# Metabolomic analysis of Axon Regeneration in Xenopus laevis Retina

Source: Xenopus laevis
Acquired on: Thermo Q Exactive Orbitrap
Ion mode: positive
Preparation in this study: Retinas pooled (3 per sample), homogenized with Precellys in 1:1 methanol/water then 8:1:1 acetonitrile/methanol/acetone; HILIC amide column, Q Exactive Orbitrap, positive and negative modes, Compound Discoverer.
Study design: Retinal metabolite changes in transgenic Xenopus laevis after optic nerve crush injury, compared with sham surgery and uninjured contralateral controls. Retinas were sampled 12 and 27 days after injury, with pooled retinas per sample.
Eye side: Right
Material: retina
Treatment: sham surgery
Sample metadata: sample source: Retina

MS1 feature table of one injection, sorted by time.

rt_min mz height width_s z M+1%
5.16 182.1283 1.5e5 8 - -
5.16 148.1135 1.5e5 8 - -
5.16 203.9950 1.5e5 12 - -
5.16 182.1032 1.4e5 6 - -
5.16 169.1331 1.3e5 7 - -
5.16 153.1383 1.1e5 6 - -
5.16 521.3422 1.1e5 5 - -
5.16 195.1487 1.0e5 5 - -
5.23 110.0965 2.0e5 45 - -
5.28 137.0454 1.3e6 4 - -
5.28 544.3377 1.2e6 4 1 24
5.28 323.2239 1.1e6 6 1 8
5.28 542.3223 1.1e6 4 1 27
5.28 301.2839 9.6e5 4 1 22
5.28 196.0033 8.1e5 5 - -
5.28 111.0917 7.8e5 6 - -
5.28 205.0965 6.5e5 5 - -
5.28 332.3300 6.0e5 4 1 20
5.28 256.2989 5.6e5 4 - -
5.28 158.1535 5.4e5 6 1 8
5.28 329.3150 5.4e5 4 - -
5.28 520.3382 5.2e5 4 - -
5.28 304.2988 4.7e5 4 - -
5.28 199.0006 4.5e5 5 - -
5.28 337.1452 4.3e5 4 - -
5.28 590.3197 3.8e5 6 1 22
5.28 135.0913 3.8e5 5 - -
5.28 154.0719 3.6e5 4 - -
5.28 502.2912 3.5e5 4 1 28
5.28 168.1127 3.5e5 5 - -
5.28 542.2860 3.5e5 4 - -
5.28 254.1589 3.4e5 4 - -
5.28 500.2753 3.3e5 4 1 29
5.28 298.3094 3.3e5 4 - -
5.28 219.1485 3.3e5 4 - -
5.28 134.1173 3.2e5 7 - -
5.28 422.1922 3.2e5 4 - -
5.28 153.0896 3.2e5 4 - -
5.28 382.1611 3.2e5 4 - -
5.28 205.0788 3.1e5 5 - -
5.28 412.2079 3.0e5 4 - -
5.28 246.2056 3.0e5 4 - -
5.28 570.3538 3.0e5 4 1 30
5.28 184.0727 2.9e5 4 - -
5.28 244.0920 2.7e5 4 - -
5.28 462.2234 2.6e5 4 - -
5.28 502.2547 2.6e5 4 - -
5.28 114.1107 2.5e5 5 - -
5.28 248.2212 2.4e5 4 - -
5.28 182.1899 2.3e5 58 - -
5.28 295.1278 2.3e5 4 - -
5.28 626.3906 2.3e5 4 - -
5.28 182.1032 2.2e5 4 - -
5.28 300.3251 2.1e5 4 - -
5.28 127.1228 2.1e5 5 - -
5.28 806.5667 2.1e5 4 - -
5.28 548.2729 2.1e5 5 1 27
5.28 485.3567 2.0e5 4 - -
5.28 342.1300 2.0e5 4 - -
5.28 318.2911 2.0e5 4 - -
5.28 237.0296 1.9e5 5 - -
5.28 316.2108 1.9e5 4 - -
5.28 200.9960 1.8e5 4 - -
5.28 208.1438 1.8e5 4 - -
5.28 83.0564 1.7e5 7 - -
5.28 302.1951 1.7e5 5 - -
5.28 732.5514 1.6e5 4 - -
5.28 546.3536 1.6e5 4 - -
5.28 157.0968 1.6e5 5 - -
5.28 518.3208 1.6e5 4 - -
5.28 760.5829 1.5e5 4 - -
5.28 195.1486 1.4e5 3 - -
5.28 296.2421 1.4e5 5 - -
5.28 246.1692 1.4e5 4 - -
5.28 324.1501 1.3e5 5 - -
5.28 153.1382 1.3e5 4 - -
5.28 143.1175 1.3e5 12 - -
5.28 182.1283 1.3e5 6 - -
5.28 528.3068 1.3e5 3 - -
5.28 85.0764 1.3e5 4 - -
5.28 212.9853 1.3e5 4 - -
5.28 468.3068 1.2e5 3 - -
5.28 169.1330 1.2e5 7 - -
5.28 200.0224 1.2e5 8 - -
5.28 352.1812 1.1e5 5 - -
5.28 232.1536 1.1e5 5 - -
5.28 508.3381 1.1e5 3 - -
5.28 524.3695 1.1e5 4 - -
5.28 880.5092 1.1e5 4 - -
5.28 170.1283 1.1e5 4 - -
5.28 516.3049 1.1e5 4 - -
5.28 606.2938 1.1e5 13 - -
5.28 337.2394 1.1e5 4 - -
5.28 269.0871 1.1e5 3 - -
5.30 179.1481 7.7e5 15 - -
5.30 133.1050 5.8e5 10 - -
5.30 173.1280 4.7e5 12 1 14
5.30 137.1184 4.6e5 15 - -
5.30 82.0655 2.5e5 7 - -
5.30 196.1439 2.3e5 10 - -
5.30 592.2626 1.3e5 6 - -
5.30 203.9949 1.3e5 5 - -
5.30 148.1134 1.2e5 8 - -
5.30 278.2317 1.1e5 6 - -
5.32 102.0915 1.3e6 16 - -
5.33 166.1069 5.2e5 9 - -
5.35 96.9220 1.4e5 12 - -
5.35 83.0563 1.3e5 7 - -
5.37 208.1174 5.2e5 12 - -
5.37 69.0453 2.5e5 23 - -
5.39 166.0859 1.1e6 7 - -
5.39 134.0809 3.2e5 19 - -
5.39 112.8957 1.5e5 13 - -
5.39 278.0662 1.2e5 18 - -
5.39 198.0593 1.1e5 10 - -
5.40 121.0162 1.0e6 16 1 6
5.40 265.1109 6.9e5 13 1 11
5.40 122.9244 4.7e5 8 - -
5.40 120.1018 3.5e5 19 - -
5.40 188.9532 2.6e5 14 - -
5.40 190.9114 2.4e5 10 - -
5.40 207.2062 1.9e5 7 - -
5.40 233.0779 1.8e5 9 - -
5.40 164.1277 1.7e5 5 - -
5.40 130.0973 1.4e5 13 - -
5.40 204.9271 1.2e5 10 - -
5.40 243.1826 1.2e5 10 - -
5.42 122.0963 4.7e5 36 - -
5.42 82.0656 2.7e5 14 - -
5.42 168.1226 2.5e5 30 - -
5.42 258.8986 1.8e5 12 - -
5.44 212.1486 5.1e5 47 - -
5.44 82.0485 4.5e5 30 - -
5.44 132.0805 3.1e5 47 1 9
5.44 124.0967 2.3e5 42 - -
5.44 210.1693 1.8e5 40 - -
5.44 103.0867 1.8e5 21 - -
5.44 124.1119 1.4e5 46 - -
5.44 232.8959 1.3e5 13 - -
5.46 90.9769 5.1e5 6 - -
5.46 106.9507 4.6e5 12 - -
5.46 150.0580 3.9e5 15 - -
5.46 174.9376 3.7e5 13 - -
5.46 147.9768 2.0e5 13 - -
5.46 182.0855 1.8e5 12 - -
5.46 182.0808 1.6e5 12 - -
5.46 120.9661 1.4e5 12 - -
5.47 242.9247 5.5e5 17 - -
5.47 256.9402 2.7e5 13 - -
5.47 77.0714 1.9e5 23 - -
5.47 324.9274 1.8e5 14 - -
5.47 115.1229 1.7e5 23 - -
5.47 176.0654 1.4e5 13 - -
5.47 392.9145 1.3e5 15 - -
5.49 90.0917 9.0e5 60 - -
5.49 208.1174 7.7e5 15 1 9
5.49 84.0578 4.6e5 10 - -
5.49 69.0453 2.9e5 12 - -
5.49 238.1278 2.5e5 21 - -
5.49 310.9118 1.7e5 10 - -
5.49 216.9221 1.7e5 22 - -
5.49 240.1434 1.3e5 21 - -
5.53 172.9793 9.2e5 20 - -
5.53 222.1693 7.8e5 47 - -
5.53 81.9883 5.7e5 8 - -
5.53 199.9900 4.2e5 6 - -
5.53 214.0056 2.7e5 13 - -
5.53 148.0034 2.4e5 5 - -
5.53 192.1225 1.5e5 30 - -
5.53 144.1015 1.2e5 17 - -
5.53 186.9949 1.1e5 15 - -
5.53 136.0754 1.1e5 14 - -
5.54 240.9663 7.0e5 12 - -
5.54 308.9535 3.7e5 12 - -
5.54 195.1222 3.4e5 46 - -
5.54 294.9380 3.4e5 12 - -
5.54 136.1118 3.2e5 36 - -
5.54 106.0394 2.6e5 15 - -
5.54 376.9407 2.6e5 9 - -
5.54 206.1018 1.9e5 25 - -
5.54 362.9251 1.5e5 13 - -
5.54 322.9692 1.5e5 12 - -
5.54 390.9563 1.5e5 7 - -
5.54 444.9280 1.4e5 12 - -
5.54 254.9819 1.3e5 13 - -
5.54 88.0954 1.3e5 24 - -
5.54 146.0685 1.2e5 13 - -
5.56 84.0578 4.2e5 6 - -
5.56 134.0809 3.7e5 13 - -
5.56 133.0758 2.4e5 26 - -
5.56 118.0651 1.5e5 22 - -
5.56 98.0966 1.1e5 88 - -
5.61 118.0862 1.3e6 10 1 6
5.61 143.0482 1.2e6 14 - -
5.61 146.0184 8.3e5 4 - -
5.61 126.0218 7.0e5 17 - -
5.61 199.9900 5.5e5 7 - -
5.61 148.0035 4.1e5 13 - -
5.61 182.0855 3.0e5 4 - -
5.61 211.0118 2.9e5 10 - -
5.61 215.1248 2.9e5 17 - -
5.61 173.0293 2.4e5 4 - -
5.61 167.0480 2.4e5 12 - -
5.61 237.9726 2.0e5 16 - -
5.61 189.0299 1.7e5 9 - -
5.61 176.0289 1.6e5 4 - -
5.61 165.0130 1.3e5 12 - -
5.61 223.1118 1.2e5 4 - -
5.61 173.0780 1.2e5 13 - -
5.61 188.0889 1.2e5 12 - -
5.68 118.1227 5.7e5 6 - -
5.70 118.0863 7.5e5 6 - -
5.70 76.0762 3.0e5 14 - -
5.72 158.9638 1.3e6 6 1 2
5.72 121.9743 2.9e5 6 - -
5.72 273.1665 2.2e5 7 1 12
5.73 203.2226 1.3e6 6 1 11
5.73 232.1150 1.3e6 7 1 8
5.73 146.9801 1.0e6 3 - -
5.73 169.9855 3.1e5 6 - -
5.73 135.0027 2.2e5 6 - -
5.73 217.1041 2.1e5 20 - -
5.73 80.9484 2.0e5 4 - -
5.73 176.0655 1.9e5 6 - -
5.73 182.0856 1.9e5 6 - -
5.73 96.9222 1.4e5 4 - -
5.73 313.1977 1.3e5 5 - -
5.73 185.9594 1.2e5 7 - -
5.73 164.1279 1.1e5 6 - -
5.75 121.0162 6.7e5 4 - -
5.75 255.1560 3.2e5 6 - -
5.75 223.1119 1.1e5 4 - -
5.82 226.9509 9.1e5 4 1 4
5.82 116.0706 7.1e5 4 - -
5.82 158.9637 6.5e5 3 - -
5.82 95.0607 5.3e5 4 - -
5.82 75.1003 5.3e5 4 - -
5.82 104.1091 5.0e5 6 - -
5.82 106.0864 4.3e5 4 - -
5.82 90.9770 4.2e5 4 - -
5.82 240.9665 3.8e5 4 - -
5.82 172.9794 3.3e5 4 1 4
5.82 242.9249 3.3e5 4 - -
5.82 76.0762 3.1e5 4 - -
5.82 102.0552 1.9e5 4 - -
5.82 308.9537 1.7e5 4 - -
5.82 294.9382 1.7e5 4 - -
5.82 97.0399 1.5e5 7 - -
5.82 102.0916 1.4e5 7 - -
5.82 174.9376 1.4e5 8 - -
5.82 106.0395 1.3e5 4 - -
5.82 211.0118 1.2e5 8 - -
5.82 148.0035 1.2e5 8 - -
5.82 169.9854 1.1e5 4 - -
5.82 104.1001 1.1e5 4 - -
5.82 104.1040 1.1e5 7 - -
5.87 121.0162 2.7e5 7 - -
5.87 87.0920 1.3e5 8 - -
5.87 115.1229 1.2e5 4 - -
5.89 203.2226 6.4e5 8 1 10
5.89 113.1074 6.3e5 8 1 5
5.89 273.1664 5.4e5 4 1 12
5.89 144.9818 5.2e5 4 - -
5.89 313.1975 4.1e5 4 1 13
5.89 90.9770 4.1e5 4 - -
5.89 255.1559 3.2e5 5 1 17
5.89 81.0452 2.6e5 5 - -
5.89 76.0762 2.6e5 4 - -
5.89 100.1123 2.5e5 4 - -
5.89 215.1249 2.3e5 4 1 7
5.89 204.1225 2.2e5 4 1 17
5.89 217.1041 1.9e5 4 - -
5.89 111.0917 1.7e5 4 - -
5.89 121.9743 1.5e5 4 - -
5.89 256.2990 1.4e5 4 - -
5.89 250.2006 1.4e5 5 - -
5.89 265.1110 1.2e5 8 - -
5.89 135.0026 1.2e5 8 - -
5.89 90.0917 1.2e5 8 - -
5.89 304.2989 1.1e5 4 - -
5.89 97.0763 1.1e5 4 - -
5.89 216.9222 1.1e5 8 - -
5.89 568.3382 1.1e5 5 - -
5.98 121.0162 2.0e5 3 - -
6.00 158.9638 2.6e5 6 - -
6.00 121.9744 1.6e5 6 - -
6.00 242.9249 1.5e5 5 - -
6.00 216.9222 1.5e5 6 - -
6.00 518.3204 1.4e5 6 - -
6.00 516.3048 1.2e5 6 1 21
6.03 232.1150 6.0e5 6 - -
6.03 590.3202 5.1e5 6 1 30
6.03 568.3384 4.5e5 5 1 29
6.03 113.1074 4.4e5 6 1 7
6.03 210.1331 3.1e5 6 - -
6.03 138.1218 2.8e5 8 - -
6.03 304.2991 2.2e5 6 1 21
6.03 332.3303 2.2e5 6 1 23
6.03 544.3362 2.1e5 6 1 26
6.03 118.1227 2.1e5 6 1 7
6.03 256.2992 1.9e5 6 1 26
6.03 202.1797 1.8e5 6 - -
6.03 522.3542 1.7e5 6 1 31
6.03 105.1042 1.6e5 6 - -
6.03 111.0918 1.3e5 6 - -
6.03 337.1455 1.2e5 5 1 26
6.03 90.9770 1.1e5 6 - -
6.03 496.3385 1.1e5 6 1 24
6.05 298.3097 1.3e5 6 - -
6.05 125.1073 1.1e5 7 - -
6.15 232.1149 1.3e6 4 1 8
6.15 116.0706 9.3e5 4 1 5
6.15 132.0030 9.0e5 4 - -
6.15 568.3382 8.4e5 4 1 35
6.15 273.1664 8.0e5 4 1 11
6.15 138.1217 8.0e5 4 1 13
6.15 210.1331 7.1e5 4 1 8
6.15 226.9509 6.2e5 3 - -
6.15 166.1070 5.8e5 4 - -
6.15 118.1226 5.7e5 4 1 10
6.15 144.9818 5.6e5 3 - -
6.15 203.2226 5.6e5 3 1 9
6.15 590.3200 5.4e5 4 1 39
6.15 255.1559 5.2e5 4 - -
6.15 256.2991 5.2e5 4 1 13
6.15 158.9637 4.8e5 4 - -
6.15 332.3302 4.6e5 3 1 29
6.15 313.1976 4.4e5 4 1 19
6.15 172.9794 4.2e5 3 - -
6.15 111.0918 4.1e5 4 - -
6.15 202.1796 4.1e5 4 1 11
6.15 204.1226 4.0e5 4 - -
6.15 304.2990 4.0e5 4 1 18
6.15 132.1017 3.9e5 4 1 6
6.15 76.0762 3.8e5 4 - -
6.15 90.9770 3.8e5 3 - -
6.15 240.9665 3.8e5 4 - -
6.15 522.3540 3.6e5 4 1 26
6.15 122.0811 3.6e5 3 - -
6.15 100.1123 3.5e5 4 - -
6.15 121.9743 3.5e5 3 - -
6.15 106.0864 3.4e5 4 - -
6.15 106.1114 3.2e5 4 - -
6.15 146.0185 3.2e5 4 - -
6.15 217.1041 3.1e5 4 - -
6.15 215.1248 2.9e5 4 - -
6.15 216.9222 2.9e5 3 - -
6.15 298.3096 2.9e5 4 1 22
6.15 196.2055 2.8e5 4 - -
6.15 121.0162 2.7e5 4 - -
6.15 544.3361 2.6e5 3 1 30
6.15 125.1072 2.6e5 4 - -
6.15 81.0452 2.5e5 4 - -
6.15 242.9248 2.5e5 4 - -
6.15 118.0862 2.3e5 3 - -
6.15 496.3383 2.2e5 5 1 19
6.15 146.9800 2.2e5 4 - -
6.15 199.9901 2.2e5 3 - -
6.15 95.0607 2.0e5 4 - -
6.15 87.0921 1.8e5 4 - -
6.15 318.2912 1.8e5 4 - -
6.15 278.0664 1.8e5 3 - -
6.15 97.0763 1.8e5 4 - -
6.15 174.9377 1.8e5 5 - -
6.15 256.9403 1.7e5 4 - -
6.15 308.9537 1.7e5 4 - -
6.15 494.3227 1.7e5 4 1 27
6.15 116.1070 1.6e5 4 - -
6.15 250.2006 1.6e5 4 - -
6.15 526.2915 1.6e5 4 - -
6.15 135.0915 1.6e5 4 - -
6.15 169.9853 1.6e5 4 - -
6.15 210.1483 1.6e5 5 - -
6.15 518.3203 1.5e5 3 - -
6.15 548.2731 1.5e5 4 1 28
6.15 188.9533 1.4e5 4 - -
6.15 211.0119 1.4e5 4 - -
6.15 360.3615 1.4e5 3 - -
6.15 106.0395 1.4e5 4 - -
6.15 265.1111 1.4e5 4 - -
6.15 214.0057 1.4e5 3 - -
6.15 300.3252 1.4e5 3 - -
6.15 90.0917 1.4e5 4 - -
6.15 230.9378 1.3e5 4 - -
6.15 261.1301 1.2e5 4 - -
6.15 80.9483 1.2e5 5 - -
6.15 308.2422 1.2e5 4 - -
6.15 516.3047 1.2e5 3 - -
6.15 166.0859 1.1e5 3 - -
6.15 219.1487 1.1e5 4 - -
6.15 182.0856 1.1e5 4 - -
6.15 106.9507 1.1e5 4 - -
6.15 158.1536 1.1e5 4 - -
6.15 278.2318 1.1e5 4 - -
6.15 323.2239 1.1e5 4 - -
6.15 135.0026 1.1e5 4 - -
6.15 305.1562 1.1e5 4 - -
6.15 243.1828 1.1e5 3 - -
6.15 148.0035 1.0e5 4 - -
6.15 176.0290 1.0e5 3 - -
